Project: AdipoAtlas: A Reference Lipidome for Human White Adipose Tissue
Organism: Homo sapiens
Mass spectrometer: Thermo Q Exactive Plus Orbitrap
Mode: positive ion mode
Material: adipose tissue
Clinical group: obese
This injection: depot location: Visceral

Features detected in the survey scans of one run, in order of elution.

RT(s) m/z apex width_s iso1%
1177 820.706 3.3e6 8 62
1177 215.089 2.1e6 27 -
1177 214.085 2.0e6 15 -
1178 102.128 7.1e7 3 -
1182 102.128 7.8e7 5 -
1182 198.185 9.2e6 3 -
1182 884.769 8.6e6 29 -
1182 216.085 1.2e7 6 -
1182 100.076 4.4e6 15 -
1183 820.778 3.0e6 2 -
1184 102.128 8.2e7 5 -
1184 846.796 2.2e6 7 -
1184 158.027 2.2e7 17 8
1185 216.085 1.2e7 9 -
1185 141.000 7.3e6 9 -
1185 214.085 1.9e6 7 -
1186 198.185 1.0e7 5 -
1186 100.076 4.3e6 6 -
1186 144.982 6.1e6 4 -
1187 820.777 2.6e6 6 -
1187 102.128 8.1e7 2 -
1187 547.472 2.4e6 25 44
1188 885.773 5.8e6 28 -
1189 198.185 1.1e7 3 -
1189 842.671 4.6e6 32 -
1189 827.700 4.2e6 33 -
1189 102.128 8.0e7 9 8
1190 144.982 5.7e6 13 -
1190 198.185 1.0e7 8 -
1192 820.779 3.4e6 7 -
1192 846.794 3.1e6 7 -
1194 782.723 5.3e6 15 59
1194 874.786 2.3e6 16 -
1195 211.686 2.3e6 6 -
1196 141.000 7.0e6 17 -
1197 851.709 3.0e7 22 59
1198 846.795 5.8e6 9 54
1198 846.699 2.3e6 16 -
1198 211.686 2.5e6 3 -
1199 853.715 6.0e6 17 -
1200 867.683 9.0e6 32 57
1200 211.686 2.5e6 10 20
1201 102.128 5.4e7 4 -
1201 198.185 8.5e6 5 -
1202 215.089 2.1e6 18 -
1203 144.982 4.7e6 2 -
1203 102.128 5.7e7 5 -
1203 158.027 1.9e7 5 -
1204 873.817 2.3e6 8 -
1206 102.128 6.0e7 2 -
1208 872.814 3.4e6 7 -
1208 102.128 7.1e7 5 -
1209 144.982 4.9e6 8 -
1209 102.530 2.2e6 4 -
1209 214.084 2.1e6 17 -
1210 216.085 1.2e7 5 -
1210 870.754 6.1e6 15 -
1212 922.785 5.8e7 25 63
1212 871.757 3.3e6 17 -
1212 102.530 2.6e6 4 -
1214 102.128 7.8e7 4 8
1214 924.792 1.2e7 25 -
1215 102.128 8.0e7 2 -
1215 216.085 1.2e7 5 -
1215 141.000 6.9e6 4 -
1215 144.982 4.7e6 5 -
1216 102.128 8.9e7 3 -
1216 900.802 2.7e6 21 -
1217 103.131 6.5e6 4 -
1218 948.801 1.8e7 13 66
1218 198.185 1.1e7 18 -
1218 927.740 2.9e6 19 -
1218 901.725 2.5e6 11 -
1219 102.128 9.0e7 4 -
1220 928.743 2.0e6 20 43
1220 102.128 9.3e7 9 -
1220 158.027 2.3e7 21 8
1220 782.723 1.5e7 12 -
1220 141.000 7.0e6 4 -
1221 214.084 2.1e6 15 -
1221 872.734 2.0e6 4 -
1222 783.726 8.2e6 11 29
1223 144.982 5.1e6 6 -
1223 216.085 1.3e7 8 -
1223 215.089 2.3e6 10 -
1224 917.663 2.2e6 17 -
1225 811.749 1.9e6 16 -
1226 872.735 3.1e6 5 68
1226 214.085 1.9e6 24 -
1226 216.085 1.3e7 17 -
1226 893.699 9.4e6 54 63
1226 879.731 5.7e6 46 -
1227 877.725 2.9e7 51 -
1227 808.738 5.7e7 16 57
1227 873.728 2.8e6 11 33
1227 218.190 2.1e6 5 19
1228 878.728 1.9e7 52 -
1228 141.000 6.4e6 8 -
1230 872.827 1.9e6 23 61
1231 100.087 4.5e6 5 -
1233 901.795 2.7e7 31 -
1234 836.760 1.6e7 17 -
1235 903.740 2.0e7 39 63
1235 100.087 5.3e6 14 -
1235 102.128 6.3e7 8 -
1235 902.797 4.9e6 27 18
1236 898.831 3.2e6 5 69
1236 872.812 3.3e6 6 -
1237 834.754 9.2e7 18 59
1237 837.764 3.1e6 17 -
1238 102.128 6.4e7 4 -
1240 144.982 4.3e6 15 -
1242 141.000 6.6e6 9 -
1242 216.085 1.2e7 3 -
1242 872.814 3.9e6 5 -
1244 910.785 3.6e6 34 -
1246 898.748 2.0e6 13 -
1247 102.128 7.2e7 4 -
1247 144.982 4.3e6 6 -
1247 215.089 2.5e6 32 -
1247 911.788 2.5e6 30 -
1247 216.085 1.2e7 5 -
1247 100.087 4.6e6 4 -
1248 141.000 6.8e6 8 -
1248 100.076 4.0e6 11 -
1249 158.027 2.2e7 17 -
1249 214.084 2.2e6 15 -
1250 102.128 7.9e7 4 -
1251 100.087 4.2e6 5 -
1253 102.128 8.7e7 4 -
1253 898.832 2.3e6 13 -
1253 872.815 2.2e6 10 66
1254 144.982 5.2e6 6 -
1255 919.714 6.3e6 41 -
1255 102.128 9.2e7 3 8
1255 158.027 2.3e7 4 7
1255 103.131 7.0e6 3 -
1256 141.000 7.1e6 8 -
1256 214.085 2.2e6 22 -
1257 198.185 1.1e7 43 -
1257 100.087 3.1e6 11 -
1257 102.128 9.0e7 2 8
1257 920.717 4.2e6 38 -
1257 214.095 2.1e6 20 -
1258 103.132 7.1e6 3 -
1258 839.709 2.9e6 13 -
1260 102.128 9.6e7 5 8
1260 141.000 7.3e6 4 -
1260 215.089 2.3e6 10 -
1262 102.128 9.3e7 2 -
1262 216.085 1.3e7 5 -
1262 100.076 4.2e6 3 -
1262 863.779 6.2e6 18 20
1262 866.728 4.2e6 21 34
1263 102.530 3.1e6 5 -
1263 881.699 2.8e6 18 -
1263 141.000 7.1e6 3 -
1264 102.128 9.4e7 4 7
1264 158.027 2.3e7 5 -
1264 896.770 2.1e7 13 64
1264 198.185 1.1e7 2 -
1264 865.725 7.2e6 23 -
1266 102.128 9.0e7 2 0
1267 144.982 5.4e6 10 -
1267 198.185 1.1e7 4 -
1267 214.084 2.0e6 10 -
1268 103.131 7.0e6 5 -
1268 922.785 9.0e7 15 64
1268 141.000 7.4e6 4 -
1268 102.530 4.2e6 12 20
1268 102.754 3.1e6 18 -
1268 102.866 2.0e6 10 -
1269 948.801 3.0e7 15 70
1269 100.076 4.3e6 8 -
1269 928.744 4.3e6 18 -
1269 102.642 2.6e6 12 23
1270 102.128 9.7e7 5 0
1270 953.756 2.4e6 18 -
1270 927.740 6.2e6 19 -
1271 886.785 7.0e7 18 60
1272 216.085 1.3e7 7 -
1272 943.714 2.4e6 19 -
1272 891.741 4.3e6 19 59
1273 216.085 1.3e7 3 13
1274 141.000 7.8e6 6 -
1274 214.085 2.4e6 12 -
1275 198.185 1.2e7 8 -
1275 100.076 4.0e6 5 -
1275 215.089 2.3e6 10 -
1276 158.027 2.5e7 13 -
1276 216.085 1.5e7 2 -
1276 141.000 7.7e6 11 -
1276 214.084 2.2e6 8 -
1277 144.982 6.6e6 7 -
1278 144.982 6.8e6 5 -
1278 214.084 2.2e6 10 -
1278 103.956 1.9e6 39 -
1279 102.754 3.0e6 4 -
1279 929.757 6.0e6 21 66
1279 945.731 2.4e6 17 62
1281 158.027 2.4e7 3 7
1281 216.085 1.5e7 7 -
1281 214.095 2.5e6 17 -
1281 214.085 2.2e6 16 -
1281 215.089 2.1e6 5 -
1281 100.076 4.2e6 8 -
1281 149.023 2.2e6 9 -
1282 198.185 1.2e7 6 -
1283 146.980 3.4e6 14 -
1283 158.027 2.4e7 3 -
1284 817.668 3.4e6 8 50
1285 801.694 8.0e6 10 57
1285 103.132 7.3e6 7 -
1285 100.076 4.0e6 10 -
1285 158.027 2.2e7 6 -
1285 216.085 1.3e7 9 -
1287 144.982 6.7e6 17 7
1288 823.796 2.8e6 6 -
1288 205.686 2.2e6 4 -
1289 827.709 2.1e7 12 59
1289 523.472 8.5e6 11 33
1289 843.683 7.1e6 11 54
1290 822.788 5.4e6 12 71
1290 826.766 6.3e6 13 18
1291 822.713 6.4e6 12 -
1291 822.806 2.7e6 11 -
1291 158.027 1.9e7 7 -
1291 205.686 2.9e6 4 18
1295 549.487 9.4e6 18 44
1297 848.805 5.2e6 18 52
1298 848.812 8.5e6 17 56
1298 212.441 2.1e6 9 -
1299 853.725 2.2e7 31 -
1299 848.824 3.4e6 19 60
1299 869.699 5.6e6 18 70
1299 212.190 3.9e6 10 18
1300 854.728 1.3e7 30 36
1300 577.518 4.0e6 19 39
1302 852.782 9.6e6 20 19
1302 212.441 2.0e6 16 -
1306 874.829 4.6e6 8 65
1307 576.506 2.2e6 31 -
1308 158.027 1.5e7 2 -
1308 218.694 2.2e6 19 -
1309 575.503 5.2e6 33 -
1309 102.128 2.3e7 12 -
1311 912.800 2.9e6 35 -
1312 102.754 4.9e6 10 -
1313 102.866 3.0e6 8 -
1313 216.085 1.1e7 45 -
1313 930.760 2.8e6 11 -
1313 849.815 2.6e6 8 -
1314 141.000 6.5e6 20 -
1315 875.833 2.8e6 5 -
1315 927.810 5.3e6 15 -
1316 102.128 3.6e7 7 -
1316 929.755 4.1e6 13 -
1316 913.804 2.0e6 32 -
1317 950.816 2.7e7 11 68
1317 158.027 1.9e7 12 -
1318 103.132 2.7e6 7 -
1320 875.832 3.2e6 5 -
1321 158.027 1.7e7 16 -
1321 848.813 4.0e6 8 59
1322 811.757 2.9e6 13 -
1323 895.714 6.1e6 46 60
1324 100.088 6.4e6 3 -
1324 810.754 5.9e6 13 -
1324 919.680 2.0e6 10 58
1326 879.740 3.1e7 33 64
1326 874.843 4.1e6 16 55
1326 100.087 1.6e7 8 -
1326 874.828 9.3e6 9 56
1326 100.087 7.4e6 4 -
1327 874.741 1.1e7 18 38
1327 875.744 6.0e6 22 29
1327 874.749 5.7e6 7 72
1327 874.716 2.6e6 13 -
1327 875.731 2.3e6 2 -
1328 100.198 4.6e6 2 -
1328 100.087 2.8e7 8 -
1329 218.694 4.7e6 18 -
1329 857.759 2.2e6 14 -
1329 100.310 5.5e6 11 -
1329 601.519 4.0e6 20 -
1329 218.945 2.7e6 23 -
1329 602.522 2.6e6 9 -
1330 100.199 2.2e7 5 -
1330 900.847 3.8e6 4 68
1332 900.860 2.2e6 28 -
1333 100.310 3.2e6 6 -
1333 900.846 5.9e6 4 59
1334 100.088 4.9e7 7 -
1334 100.199 3.1e7 7 -
1334 100.198 1.2e7 7 -
1335 100.311 1.0e7 7 -
1336 906.759 1.4e7 37 -
1336 225.198 2.9e6 12 -
1336 100.088 5.1e7 5 -
1337 100.199 3.2e7 8 -
1337 904.813 8.9e6 31 -
1337 907.763 4.5e6 37 -
1338 102.128 1.8e7 5 -
1338 158.027 1.5e7 4 -
1339 905.756 1.8e7 60 -
1340 100.088 4.2e7 10 -
1342 158.027 1.7e7 4 -
1342 141.000 5.7e6 5 -
1344 216.085 1.1e7 8 -
1345 218.694 2.1e6 11 -
1346 102.128 4.0e7 8 -
1347 900.847 4.0e6 4 -
1348 898.785 3.0e6 15 -
1348 100.088 3.0e7 17 -
1350 216.085 1.1e7 4 -
1350 215.089 2.3e6 32 -
1350 901.851 2.3e6 2 -
1350 899.789 2.2e6 17 -
1351 158.027 2.1e7 9 -
1351 950.816 1.2e7 17 -
1352 952.822 3.2e6 16 -
1354 102.128 5.5e7 4 -
1354 100.199 1.8e7 2 -
1354 951.819 8.3e6 16 -
1354 976.832 2.1e6 19 -
1355 810.754 2.4e7 12 56
1355 921.730 6.0e6 49 66
1356 102.128 6.0e7 3 -
1356 141.000 6.5e6 16 -
1356 144.982 4.8e6 6 -
1356 158.027 2.0e7 4 -
1357 216.085 1.2e7 5 -
1357 100.199 1.6e7 4 -
1358 100.311 4.7e6 11 -
1358 841.725 4.3e6 14 53
1358 214.085 2.1e6 9 -
1359 900.847 2.9e6 4 -
1359 102.128 6.5e7 4 -
1359 141.000 6.9e6 5 -
1360 158.027 2.2e7 5 8
1360 100.199 1.4e7 7 -
1360 100.076 4.4e6 59 10
1361 102.978 5.4e6 6 -
1361 860.770 3.1e6 12 65
1364 886.785 2.4e6 18 67
1364 102.977 2.4e6 11 -
1365 102.978 5.9e6 4 -
1365 864.792 6.3e7 18 -
1365 100.088 1.8e7 9 -
1365 866.798 2.5e6 16 -
1366 867.741 9.5e6 31 55
1366 141.000 7.2e6 4 -
1366 102.978 6.5e6 7 -
1366 103.090 4.0e6 23 -
1366 883.715 2.9e6 32 71
1367 158.027 2.3e7 3 -
1367 865.795 1.5e7 17 -
1367 862.741 1.9e6 16 -
1368 215.089 2.4e6 12 -
1369 869.748 2.0e6 16 -
1370 102.128 8.0e7 4 8
1370 198.185 1.0e7 19 -
1371 890.807 3.4e7 18 23
1371 158.027 2.3e7 6 -
1371 856.774 3.2e6 17 -
1372 144.982 5.5e6 6 -
1372 100.088 1.0e7 2 -
1372 100.076 3.8e6 7 -
1373 102.978 4.8e6 4 -
1373 214.084 2.0e6 8 -
1374 141.000 7.5e6 4 -
1375 158.027 2.2e7 3 -
1375 102.128 9.2e7 3 7
1376 198.185 1.2e7 6 -
1376 141.000 7.2e6 2 -
1377 216.085 1.3e7 9 -
1378 158.027 2.4e7 3 8
1379 938.816 2.5e6 17 77
1379 198.185 1.2e7 3 -
1379 144.982 6.1e6 6 -
1379 100.311 2.0e6 2 -
1380 102.128 9.7e7 3 -
1380 149.023 2.0e6 33 -
1381 102.128 9.9e7 5 -
1381 100.076 4.4e6 12 -
1381 159.011 2.0e6 10 -
1382 144.982 6.3e6 3 -
1382 214.095 2.2e6 30 -
1383 198.185 1.3e7 20 -
1383 214.085 2.1e6 8 -
1383 103.132 7.8e6 2 -
1385 158.027 2.5e7 6 -
1385 216.085 1.6e7 5 -
1385 141.000 7.9e6 13 -
1385 144.982 6.4e6 4 -
1385 146.980 3.2e6 32 -
1385 214.084 2.5e6 15 -
1387 103.132 8.2e6 11 -
1387 100.076 4.0e6 3 -
1388 158.027 2.5e7 4 -
